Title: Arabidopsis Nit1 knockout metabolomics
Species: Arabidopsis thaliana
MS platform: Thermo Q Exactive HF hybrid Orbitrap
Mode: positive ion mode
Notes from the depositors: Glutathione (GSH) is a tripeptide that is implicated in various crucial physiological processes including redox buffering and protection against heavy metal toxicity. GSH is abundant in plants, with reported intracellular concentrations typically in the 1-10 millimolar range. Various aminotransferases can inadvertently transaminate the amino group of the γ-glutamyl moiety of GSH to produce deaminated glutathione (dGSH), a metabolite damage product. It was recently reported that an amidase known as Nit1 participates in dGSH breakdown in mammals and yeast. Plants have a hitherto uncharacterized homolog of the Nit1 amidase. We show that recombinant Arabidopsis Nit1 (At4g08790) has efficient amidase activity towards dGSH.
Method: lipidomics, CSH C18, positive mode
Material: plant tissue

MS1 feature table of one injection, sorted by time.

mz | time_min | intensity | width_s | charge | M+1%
291.0843 | 0.40 | 9.7e5 | 2 | - | -
296.0664 | 0.40 | 8.9e5 | 2 | - | -
356.9536 | 0.40 | 8.4e5 | 1 | - | -
364.0831 | 0.40 | 8.3e5 | 2 | - | -
442.7695 | 0.40 | 8.1e5 | 1 | - | -
241.1549 | 0.40 | 7.8e5 | 2 | - | -
400.2342 | 0.40 | 6.0e5 | 2 | - | -
374.9252 | 0.40 | 5.8e5 | 1 | - | -
223.8763 | 0.41 | 5.6e6 | 1 | - | -
317.1153 | 0.41 | 4.8e6 | 2 | 1 | 20
307.8377 | 0.41 | 3.9e6 | 1 | - | -
222.9884 | 0.41 | 2.5e6 | 1 | - | -
173.1399 | 0.41 | 2.3e6 | 2 | - | -
145.1449 | 0.41 | 2.1e6 | 2 | - | -
122.9246 | 0.41 | 2.0e6 | 1 | - | -
141.9130 | 0.41 | 1.7e6 | 2 | - | -
132.1020 | 0.41 | 1.7e6 | 2 | - | -
538.1326 | 0.41 | 1.5e6 | 2 | 1 | 24
150.0776 | 0.41 | 1.4e6 | 3 | - | -
416.9987 | 0.41 | 1.3e6 | 1 | - | -
208.9728 | 0.41 | 1.2e6 | 2 | - | -
408.7892 | 0.41 | 9.6e5 | 1 | - | -
307.1769 | 0.41 | 8.5e5 | 2 | - | -
159.1242 | 0.41 | 8.1e5 | 2 | - | -
156.0423 | 0.41 | 7.8e5 | 2 | - | -
174.0352 | 0.41 | 6.8e5 | 2 | - | -
132.1264 | 0.41 | 2.8e6 | 2 | - | -
213.0751 | 0.41 | 1.8e6 | 2 | - | -
188.1759 | 0.41 | 1.5e6 | 2 | - | -
202.0300 | 0.41 | 1.4e6 | 2 | - | -
130.0978 | 0.41 | 1.2e6 | 2 | - | -
509.1189 | 0.41 | 1.1e6 | 2 | - | -
236.9051 | 0.41 | 9.8e5 | 2 | - | -
320.8667 | 0.41 | 8.7e5 | 2 | - | -
133.0608 | 0.41 | 8.3e5 | 4 | - | -
160.1082 | 0.41 | 7.1e5 | 2 | - | -
258.0741 | 0.41 | 6.6e5 | 2 | - | -
248.2084 | 0.41 | 6.1e5 | 2 | - | -
166.0865 | 0.42 | 5.1e6 | 4 | 1 | 11
163.1230 | 0.42 | 3.3e6 | 1 | - | -
151.0354 | 0.42 | 1.7e6 | 3 | 1 | 8
189.0526 | 0.42 | 1.6e6 | 2 | - | -
220.1182 | 0.42 | 1.6e6 | 5 | - | -
170.0038 | 0.42 | 1.5e6 | 2 | - | -
233.0788 | 0.42 | 1.5e6 | 2 | - | -
205.0974 | 0.42 | 1.2e6 | 4 | - | -
170.0664 | 0.42 | 9.2e5 | 3 | - | -
198.0351 | 0.42 | 8.4e5 | 2 | - | -
188.0708 | 0.42 | 7.4e5 | 5 | - | -
189.1600 | 0.42 | 5.9e5 | 2 | - | -
233.1321 | 0.42 | 5.7e5 | 2 | - | -
129.0371 | 0.42 | 2.8e6 | 2 | - | -
195.1230 | 0.42 | 1.4e6 | 2 | - | -
284.1375 | 0.42 | 1.1e6 | 3 | - | -
147.0476 | 0.42 | 1.0e6 | 4 | - | -
164.0741 | 0.42 | 8.7e5 | 2 | - | -
147.0632 | 0.42 | 6.5e5 | 3 | - | -
277.0325 | 0.43 | 1.6e6 | 2 | - | -
191.1215 | 0.43 | 1.5e6 | 2 | - | -
160.0792 | 0.44 | 5.5e6 | 3 | 1 | 9
316.2122 | 0.44 | 1.9e6 | 2 | 1 | 19
305.1000 | 0.44 | 1.1e6 | 4 | - | -
200.0740 | 0.44 | 1.0e6 | 2 | - | -
173.0577 | 0.44 | 9.9e5 | 2 | - | -
275.0432 | 0.44 | 9.2e5 | 2 | - | -
259.0482 | 0.45 | 4.0e6 | 2 | - | -
392.0747 | 0.45 | 2.8e6 | 2 | 1 | 18
319.1156 | 0.45 | 2.2e6 | 2 | - | -
427.1734 | 0.45 | 2.2e6 | 2 | 1 | 18
210.0893 | 0.45 | 2.0e6 | 2 | - | -
349.1264 | 0.45 | 1.9e6 | 2 | - | -
439.1369 | 0.45 | 1.6e6 | 2 | 1 | 27
564.2216 | 0.45 | 1.5e6 | 2 | 1 | 36
363.1421 | 0.45 | 1.4e6 | 2 | - | -
399.1534 | 0.45 | 1.4e6 | 2 | - | -
344.0536 | 0.45 | 1.2e6 | 2 | - | -
386.1579 | 0.45 | 1.1e6 | 2 | - | -
162.0551 | 0.45 | 8.9e5 | 5 | - | -
210.0621 | 0.45 | 8.7e5 | 2 | - | -
387.1419 | 0.45 | 8.6e5 | 2 | - | -
267.1110 | 0.45 | 7.7e5 | 2 | - | -
374.1211 | 0.45 | 7.6e5 | 2 | - | -
323.0532 | 0.45 | 7.6e5 | 4 | - | -
302.1236 | 0.45 | 7.5e5 | 3 | - | -
423.1420 | 0.45 | 7.5e5 | 2 | - | -
397.1265 | 0.45 | 7.3e5 | 2 | - | -
389.1576 | 0.45 | 7.2e5 | 2 | - | -
326.1845 | 0.45 | 6.7e5 | 2 | - | -
603.2821 | 0.45 | 6.2e5 | 2 | - | -
147.0555 | 0.45 | 6.1e5 | 2 | - | -
151.0755 | 0.45 | 5.9e5 | 2 | - | -
517.2035 | 0.45 | 5.3e6 | 2 | 1 | 27
188.1106 | 0.45 | 4.8e6 | 2 | 1 | 11
404.1921 | 0.45 | 4.4e6 | 2 | 1 | 17
131.1625 | 0.45 | 4.3e6 | 2 | - | -
221.0923 | 0.45 | 4.2e6 | 2 | - | -
191.1432 | 0.45 | 4.2e6 | 2 | 1 | 15
209.1539 | 0.45 | 4.0e6 | 2 | 1 | 10
192.0657 | 0.45 | 3.8e6 | 2 | 1 | 13
406.2078 | 0.45 | 3.7e6 | 2 | 1 | 23
387.2017 | 0.45 | 3.6e6 | 2 | - | -
133.0761 | 0.45 | 3.4e6 | 1 | - | -
371.2068 | 0.45 | 3.1e6 | 2 | 1 | 22
335.1605 | 0.45 | 3.1e6 | 2 | 1 | 22
225.1487 | 0.45 | 3.0e6 | 2 | 1 | 15
409.1837 | 0.45 | 3.0e6 | 2 | 1 | 17
561.3051 | 0.45 | 2.9e6 | 2 | 1 | 22
133.1013 | 0.45 | 2.6e6 | 2 | - | -
808.3038 | 0.45 | 2.5e6 | 2 | 1 | 39
146.0604 | 0.45 | 2.5e6 | 2 | - | -
270.2180 | 0.45 | 2.1e6 | 2 | - | -
427.1370 | 0.45 | 2.1e6 | 1 | - | -
137.0963 | 0.45 | 1.8e6 | 2 | - | -
239.0916 | 0.45 | 1.7e6 | 2 | - | -
189.1276 | 0.45 | 1.6e6 | 2 | - | -
305.1499 | 0.45 | 1.5e6 | 2 | - | -
380.1920 | 0.45 | 1.5e6 | 2 | - | -
538.1329 | 0.45 | 1.5e6 | 3 | - | -
406.2444 | 0.45 | 1.4e6 | 2 | - | -
373.1163 | 0.45 | 1.4e6 | 1 | - | -
526.2653 | 0.45 | 1.4e6 | 2 | - | -
170.1178 | 0.45 | 1.4e6 | 2 | - | -
401.1220 | 0.45 | 1.3e6 | 2 | - | -
369.1911 | 0.45 | 1.3e6 | 2 | - | -
416.2646 | 0.45 | 1.3e6 | 2 | 1 | 32
830.2362 | 0.45 | 1.1e6 | 2 | 1 | 43
323.2585 | 0.45 | 1.1e6 | 1 | - | -
195.0623 | 0.45 | 1.1e6 | 2 | - | -
365.1711 | 0.45 | 1.0e6 | 2 | 1 | 39
503.3220 | 0.45 | 1.0e6 | 1 | - | -
169.1337 | 0.45 | 1.0e6 | 2 | - | -
348.2023 | 0.45 | 9.9e5 | 1 | - | -
226.0844 | 0.45 | 9.8e5 | 2 | - | -
595.2504 | 0.45 | 9.5e5 | 1 | - | -
174.0950 | 0.45 | 9.4e5 | 2 | - | -
371.1469 | 0.45 | 9.0e5 | 2 | - | -
257.1023 | 0.45 | 8.8e5 | 2 | - | -
182.0813 | 0.45 | 8.7e5 | 2 | - | -
135.1170 | 0.45 | 8.6e5 | 2 | - | -
418.2077 | 0.45 | 8.5e5 | 2 | - | -
573.2696 | 0.45 | 8.4e5 | 1 | - | -
149.0963 | 0.45 | 8.1e5 | 2 | - | -
321.1449 | 0.45 | 7.9e5 | 2 | - | -
163.1119 | 0.45 | 7.8e5 | 3 | - | -
328.1968 | 0.45 | 7.6e5 | 1 | - | -
183.1018 | 0.45 | 7.6e5 | 3 | - | -
610.2137 | 0.45 | 7.5e5 | 2 | - | -
201.1422 | 0.45 | 7.2e5 | 1 | - | -
307.2634 | 0.45 | 7.1e5 | 1 | - | -
523.3486 | 0.45 | 7.0e5 | 2 | - | -
309.1215 | 0.45 | 7.0e5 | 1 | - | -
366.2125 | 0.45 | 7.0e5 | 1 | - | -
358.1498 | 0.45 | 6.9e5 | 2 | - | -
225.1123 | 0.45 | 6.7e5 | 3 | - | -
298.1865 | 0.45 | 6.6e5 | 2 | - | -
271.1653 | 0.45 | 6.1e5 | 1 | - | -
176.0708 | 0.45 | 6.0e5 | 2 | - | -
576.1797 | 0.45 | 6.0e5 | 2 | - | -
443.1680 | 0.45 | 6.0e5 | 3 | - | -
237.1125 | 0.45 | 5.9e5 | 1 | - | -
323.1246 | 0.45 | 5.9e5 | 2 | - | -
241.1436 | 0.45 | 5.9e5 | 2 | - | -
370.1218 | 0.45 | 5.9e5 | 2 | - | -
575.2832 | 0.45 | 5.8e5 | 1 | - | -
180.1020 | 0.45 | 5.8e5 | 2 | - | -
353.1714 | 0.45 | 5.7e5 | 2 | - | -
464.2132 | 0.46 | 3.4e6 | 2 | 1 | 25
210.1702 | 0.46 | 3.3e6 | 2 | - | -
432.2597 | 0.46 | 2.5e6 | 3 | 1 | 19
238.2015 | 0.46 | 2.2e6 | 2 | - | -
191.0817 | 0.46 | 1.2e6 | 3 | - | -
543.3148 | 0.46 | 1.2e6 | 2 | - | -
235.1808 | 0.46 | 1.0e6 | 2 | - | -
240.0821 | 0.46 | 9.1e5 | 2 | - | -
227.2120 | 0.46 | 8.7e5 | 2 | - | -
215.1255 | 0.46 | 8.6e5 | 2 | - | -
167.1069 | 0.46 | 7.1e5 | 3 | - | -
266.1502 | 0.46 | 6.9e5 | 2 | - | -
217.1912 | 0.46 | 6.7e5 | 2 | - | -
188.1283 | 0.46 | 6.5e5 | 2 | - | -
300.1993 | 0.46 | 5.7e5 | 2 | - | -
211.1444 | 0.46 | 5.7e5 | 1 | - | -
215.9917 | 0.46 | 5.4e6 | 2 | - | -
179.0349 | 0.46 | 5.0e6 | 2 | - | -
374.0642 | 0.46 | 3.2e6 | 2 | 1 | 14
355.0641 | 0.46 | 2.8e6 | 1 | - | -
336.1081 | 0.46 | 2.5e6 | 2 | - | -
258.1339 | 0.46 | 2.1e6 | 2 | - | -
182.1906 | 0.46 | 1.3e6 | 2 | - | -
381.1661 | 0.46 | 1.3e6 | 2 | - | -
279.0633 | 0.46 | 1.1e6 | 2 | - | -
353.1352 | 0.46 | 8.3e5 | 2 | - | -
182.0272 | 0.46 | 8.2e5 | 2 | - | -
198.1491 | 0.46 | 8.1e5 | 4 | - | -
545.3303 | 0.46 | 7.4e5 | 2 | - | -
126.0916 | 0.46 | 7.3e5 | 1 | - | -
247.1842 | 0.46 | 7.0e5 | 2 | - | -
277.1407 | 0.46 | 6.9e5 | 1 | - | -
217.9882 | 0.46 | 6.5e5 | 2 | - | -
259.1082 | 0.46 | 5.9e5 | 2 | - | -
200.1284 | 0.47 | 1.8e6 | 2 | - | -
200.0177 | 0.47 | 1.3e6 | 1 | - | -
144.0480 | 0.47 | 9.3e5 | 2 | - | -
286.1652 | 0.47 | 9.0e5 | 2 | - | -
216.1598 | 0.47 | 7.1e5 | 2 | - | -
265.1407 | 0.47 | 6.8e5 | 2 | - | -
149.1175 | 0.48 | 3.6e6 | 2 | - | -
251.1857 | 0.48 | 3.1e6 | 2 | 1 | 12
159.0654 | 0.48 | 3.0e6 | 2 | - | -
239.1282 | 0.48 | 2.4e6 | 2 | - | -
212.0921 | 0.48 | 2.3e6 | 2 | - | -
212.1649 | 0.48 | 1.8e6 | 2 | - | -
230.1754 | 0.48 | 1.8e6 | 2 | - | -
257.0425 | 0.48 | 1.6e6 | 2 | - | -
179.1068 | 0.48 | 1.5e6 | 2 | - | -
277.0842 | 0.48 | 1.0e6 | 2 | - | -
199.1444 | 0.48 | 6.8e5 | 2 | - | -
242.1754 | 0.48 | 5.4e6 | 2 | 1 | 19
237.1094 | 0.48 | 4.3e6 | 2 | 1 | 7
233.2016 | 0.48 | 3.2e6 | 2 | 1 | 11
128.0531 | 0.48 | 2.6e6 | 2 | - | -
217.1074 | 0.48 | 2.1e6 | 2 | 1 | 12
284.1859 | 0.48 | 1.4e6 | 2 | 1 | 17
256.1547 | 0.48 | 1.1e6 | 2 | - | -
230.0073 | 0.48 | 9.8e5 | 2 | - | -
235.0735 | 0.48 | 9.0e5 | 2 | - | -
423.2033 | 0.48 | 8.9e5 | 2 | - | -
214.1437 | 0.48 | 6.4e5 | 2 | - | -
447.1771 | 0.48 | 6.0e5 | 2 | - | -
234.1340 | 0.48 | 5.9e5 | 2 | - | -
420.2233 | 0.48 | 5.6e5 | 3 | - | -
216.1961 | 0.49 | 5.2e6 | 2 | 1 | 12
209.2016 | 0.49 | 4.2e6 | 2 | 1 | 11
200.1648 | 0.49 | 2.0e6 | 2 | 1 | 14
168.1021 | 0.50 | 1.4e6 | 2 | - | -
181.1225 | 0.50 | 1.3e6 | 3 | 1 | 11
283.1809 | 0.50 | 8.9e5 | 1 | - | -
254.1522 | 0.50 | 5.6e5 | 2 | - | -
207.1594 | 0.50 | 2.7e6 | 2 | - | -
282.1469 | 0.50 | 2.4e6 | 1 | 1 | 15
266.1729 | 0.50 | 1.6e6 | 2 | - | -
251.1250 | 0.50 | 7.0e5 | 2 | - | -
224.1859 | 0.50 | 6.9e5 | 2 | - | -
211.1333 | 0.50 | 5.8e5 | 3 | - | -
163.1330 | 0.51 | 4.7e6 | 2 | 1 | 11
154.1228 | 0.51 | 1.1e6 | 2 | - | -
178.0995 | 0.51 | 1.0e6 | 1 | - | -
246.1704 | 0.51 | 7.8e5 | 2 | - | -
180.1596 | 0.51 | 6.1e5 | 2 | - | -
229.1438 | 0.51 | 5.8e5 | 4 | - | -
227.1280 | 0.52 | 1.9e6 | 2 | 1 | 15
214.1799 | 0.52 | 1.4e6 | 3 | 1 | 20
430.2441 | 0.52 | 1.4e6 | 2 | - | -
195.1018 | 0.52 | 6.6e5 | 2 | - | -
215.1392 | 0.52 | 6.5e5 | 2 | - | -
230.2118 | 0.52 | 1.8e6 | 2 | - | -
243.2071 | 0.52 | 1.3e6 | 2 | - | -
257.1287 | 0.52 | 7.6e5 | 2 | - | -
278.1603 | 0.52 | 5.9e5 | 2 | - | -
158.0966 | 0.53 | 4.1e6 | 2 | - | -
265.1406 | 0.53 | 2.7e6 | 2 | 1 | 11
347.2124 | 0.53 | 8.0e5 | 2 | - | -
130.0654 | 0.53 | 6.0e5 | 2 | - | -
225.1964 | 0.54 | 2.1e6 | 2 | 1 | 15
237.1488 | 0.54 | 6.4e5 | 4 | 1 | 16
270.2066 | 0.54 | 6.0e5 | 2 | - | -
256.1699 | 0.55 | 5.6e6 | 2 | 1 | 19
665.4062 | 0.55 | 1.8e6 | 3 | 1 | 48
380.2649 | 0.55 | 1.0e6 | 2 | 1 | 19
363.2382 | 0.55 | 9.2e5 | 2 | - | -
266.1521 | 0.55 | 3.6e6 | 3 | 1 | 14
211.1697 | 0.55 | 1.3e6 | 3 | 1 | 12
193.1590 | 0.55 | 1.2e6 | 3 | 1 | 13
175.1484 | 0.55 | 7.3e5 | 3 | 1 | 17
292.2638 | 0.55 | 7.0e5 | 2 | - | -
223.0540 | 0.55 | 5.6e5 | 2 | - | -
250.1781 | 0.56 | 4.1e6 | 3 | 1 | 12
187.1266 | 0.56 | 1.7e6 | 2 | - | -
292.1759 | 0.57 | 1.7e6 | 2 | 1 | 12
221.1176 | 0.57 | 5.7e5 | 2 | - | -
321.2033 | 0.58 | 1.6e6 | 2 | - | -
272.0544 | 0.58 | 1.2e6 | 2 | - | -
170.1001 | 0.58 | 1.0e6 | 2 | - | -
340.2488 | 0.58 | 7.8e5 | 2 | 1 | 17
281.1521 | 0.58 | 6.6e5 | 2 | - | -
256.0803 | 0.58 | 1.4e6 | 2 | - | -
279.0938 | 0.59 | 2.4e6 | 2 | 1 | 21
291.1959 | 0.59 | 1.5e6 | 2 | 1 | 18
237.0695 | 0.59 | 7.8e5 | 2 | - | -
181.1225 | 0.60 | 1.7e6 | 2 | 1 | 14
272.2224 | 0.60 | 9.5e5 | 2 | - | -
255.1594 | 0.61 | 1.3e6 | 2 | 1 | 15
272.1860 | 0.61 | 1.1e6 | 2 | - | -
300.2174 | 0.61 | 8.6e5 | 2 | - | -
364.2699 | 0.61 | 6.2e5 | 3 | 1 | 22
149.0236 | 0.61 | 2.7e6 | 9 | - | -
325.2854 | 0.61 | 8.3e5 | 2 | - | -
229.0686 | 0.61 | 5.5e5 | 2 | - | -
211.1810 | 0.62 | 2.6e6 | 2 | 1 | 14
239.0309 | 0.62 | 7.2e5 | 2 | - | -
415.2122 | 0.62 | 5.7e5 | 2 | - | -
327.0085 | 0.65 | 3.7e6 | 2 | 1 | 10
340.2487 | 0.65 | 3.1e6 | 2 | 1 | 20
275.2009 | 0.65 | 2.6e6 | 2 | - | -
368.2800 | 0.65 | 1.9e6 | 2 | 1 | 21
257.1903 | 0.65 | 1.3e6 | 2 | 1 | 18
372.0664 | 0.65 | 1.3e6 | 2 | - | -
331.0025 | 0.65 | 1.1e6 | 2 | 1 | 13
374.0634 | 0.65 | 1.1e6 | 2 | - | -
1049.0765 | 0.65 | 5.3e6 | 2 | 2 | 111
1048.8259 | 0.65 | 2.4e6 | 2 | - | -
214.0995 | 0.65 | 7.5e5 | 15 | - | -
265.1042 | 0.65 | 6.8e5 | 2 | - | -
232.1085 | 0.65 | 6.5e5 | 2 | - | -
294.2280 | 0.65 | 6.5e5 | 1 | - | -
1049.8276 | 0.66 | 3.9e6 | 2 | 1 | 7
200.1436 | 0.66 | 6.1e5 | 2 | - | -
1052.8308 | 0.67 | 8.4e5 | 2 | 1 | 35
1052.5803 | 0.67 | 6.2e5 | 3 | 2 | 153
271.1696 | 0.68 | 2.3e6 | 2 | 1 | 17
355.2174 | 0.69 | 2.6e6 | 2 | 1 | 28
178.1124 | 0.69 | 1.5e6 | 2 | 2 | 35
453.1681 | 0.69 | 1.4e6 | 2 | 1 | 26
163.1331 | 0.69 | 1.2e6 | 7 | - | -
271.1445 | 0.69 | 1.2e6 | 2 | - | -
437.1939 | 0.69 | 1.0e6 | 2 | 1 | 22
502.3169 | 0.69 | 7.2e5 | 2 | - | -
214.1021 | 0.69 | 9.2e5 | 82 | 1 | 10
264.1056 | 0.69 | 8.7e5 | 2 | - | -
247.0790 | 0.69 | 7.5e5 | 2 | - | -
172.1698 | 0.69 | 6.1e5 | 2 | - | -
256.2275 | 0.70 | 9.7e5 | 4 | 1 | 21
387.1936 | 0.71 | 1.3e6 | 1 | - | -
363.2623 | 0.72 | 1.7e6 | 1 | - | -
428.3853 | 0.72 | 1.4e6 | 2 | - | -
343.2272 | 0.72 | 1.0e6 | 3 | 1 | 31
214.1227 | 0.72 | 8.3e5 | 3 | - | -
214.2524 | 0.74 | 3.2e6 | 2 | - | -
357.1476 | 0.75 | 7.0e5 | 2 | - | -
509.2730 | 0.75 | 6.9e5 | 2 | - | -
149.0600 | 0.75 | 5.9e5 | 2 | - | -
372.2749 | 0.75 | 5.8e5 | 2 | - | -
213.1493 | 0.75 | 2.1e6 | 2 | - | -
230.2482 | 0.75 | 1.5e6 | 2 | - | -
181.1225 | 0.75 | 1.4e6 | 2 | 1 | 9
332.2801 | 0.75 | 8.3e5 | 2 | - | -
358.2957 | 0.75 | 5.9e5 | 2 | - | -
292.2276 | 0.75 | 5.7e5 | 2 | - | -
149.0236 | 0.76 | 2.7e6 | 6 | - | -
163.1331 | 0.77 | 1.3e6 | 3 | - | -
331.2173 | 0.80 | 5.6e5 | 5 | - | -
221.1175 | 0.87 | 9.0e5 | 3 | 1 | 14
322.2381 | 0.87 | 7.6e5 | 4 | 1 | 24
599.4106 | 0.88 | 1.1e6 | 4 | 1 | 46
279.1019 | 0.88 | 6.0e5 | 3 | 1 | 24
131.1293 | 0.89 | 1.6e6 | 11 | - | -
293.1356 | 0.91 | 1.8e6 | 3 | 1 | 13
518.3250 | 0.91 | 9.2e5 | 7 | 1 | 31
287.2009 | 0.95 | 6.6e5 | 3 | 1 | 18
325.1077 | 0.95 | 6.3e5 | 3 | 1 | 13
327.2323 | 0.95 | 1.2e6 | 4 | 1 | 24
304.3003 | 0.98 | 2.4e6 | 3 | 1 | 22
200.2011 | 0.99 | 1.7e6 | 3 | 1 | 14
322.2381 | 0.99 | 6.0e5 | 2 | 1 | 19
294.2068 | 0.99 | 1.5e6 | 3 | 1 | 19
308.2564 | 1.00 | 4.4e6 | 3 | 1 | 17
268.2639 | 1.00 | 3.1e6 | 4 | 1 | 19
294.2643 | 1.00 | 6.8e5 | 3 | 1 | 19
267.1859 | 1.02 | 1.9e6 | 10 | - | -
422.3747 | 1.03 | 9.7e5 | 4 | 1 | 30
177.0913 | 1.03 | 8.5e5 | 2 | 1 | 18
344.1861 | 1.03 | 6.6e5 | 3 | 1 | 25
267.1726 | 1.05 | 1.6e6 | 3 | 1 | 14
520.3406 | 1.07 | 2.3e6 | 3 | 1 | 31
163.1331 | 1.07 | 1.3e6 | 22 | - | -
383.2586 | 1.08 | 1.0e6 | 3 | 1 | 29
599.4105 | 1.09 | 2.2e6 | 7 | 1 | 47
271.2272 | 1.09 | 7.3e5 | 5 | 1 | 22
286.2381 | 1.10 | 6.3e5 | 2 | 1 | 16
335.1258 | 1.11 | 4.7e6 | 3 | 1 | 22
318.3007 | 1.11 | 1.7e6 | 3 | 1 | 20
351.0998 | 1.11 | 1.3e6 | 3 | 1 | 20
255.2434 | 1.12 | 2.9e6 | 3 | 1 | 16
528.1782 | 1.14 | 1.4e6 | 3 | 1 | 33
520.3406 | 1.14 | 2.0e6 | 3 | 1 | 30
184.0998 | 1.14 | 9.2e5 | 2 | 1 | 10
268.1941 | 1.15 | 2.4e6 | 3 | - | -
466.2934 | 1.15 | 8.9e5 | 3 | 1 | 31
277.2166 | 1.15 | 5.7e5 | 3 | 1 | 21
150.0268 | 1.19 | 2.1e6 | 1 | 1 | 4
486.3561 | 1.19 | 1.6e6 | 3 | 1 | 25
444.3089 | 1.20 | 2.8e6 | 3 | 1 | 23
421.2329 | 1.20 | 1.0e6 | 3 | 1 | 20
397.2931 | 1.20 | 7.6e5 | 5 | - | -
409.2741 | 1.21 | 3.2e6 | 3 | 1 | 31
317.1153 | 1.21 | 1.6e6 | 3 | 1 | 21
579.2935 | 1.21 | 1.2e6 | 2 | 1 | 37
366.2643 | 1.21 | 1.1e6 | 3 | 1 | 25
674.4405 | 1.22 | 2.0e6 | 3 | 1 | 38
292.2850 | 1.23 | 3.7e6 | 3 | 1 | 18
